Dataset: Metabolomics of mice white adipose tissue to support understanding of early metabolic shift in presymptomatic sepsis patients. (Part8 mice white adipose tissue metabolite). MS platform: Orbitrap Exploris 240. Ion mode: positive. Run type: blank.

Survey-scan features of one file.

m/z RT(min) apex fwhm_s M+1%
120.102 9.08 1.2e5 14 -
141.091 9.08 1.2e5 16 -
357.245 9.09 4.3e5 5 -
375.255 9.09 3.2e5 5 -
659.482 9.09 2.3e5 24 94
131.070 9.09 1.7e5 6 -
396.240 9.09 1.4e5 6 -
710.384 9.10 2.4e5 8 -
945.239 9.10 1.4e5 5 -
513.322 9.10 1.0e5 7 -
168.919 9.11 1.2e5 17 -
299.062 9.12 2.2e5 3 -
146.974 9.12 1.3e5 20 -
592.128 9.13 2.5e5 3 -
711.434 9.13 1.6e5 5 130
87.077 9.14 2.4e5 24 -
181.122 9.14 1.2e5 8 -
789.148 9.15 3.7e5 5 -
263.889 9.15 1.4e5 4 -
432.280 9.15 1.1e5 3 -
227.164 9.15 9.5e4 7 -
87.084 9.16 2.5e5 8 -
269.210 9.16 1.5e5 7 -
660.487 9.16 1.4e5 12 -
84.081 9.16 1.3e5 22 -
98.096 9.16 1.1e5 18 -
784.032 9.18 2.1e5 5 -
313.274 9.18 1.4e5 8 -
788.260 9.19 3.3e5 9 -
467.205 9.19 2.9e5 3 -
837.445 9.19 2.3e5 9 -
445.223 9.19 2.1e5 3 -
784.204 9.19 1.5e5 4 -
169.086 9.19 1.5e5 8 -
332.160 9.19 1.5e5 24 -
616.462 9.19 1.4e5 6 -
186.149 9.19 1.2e5 8 -
217.068 9.19 1.0e5 5 -
326.378 9.20 3.9e5 4 -
709.484 9.20 3.2e5 16 -
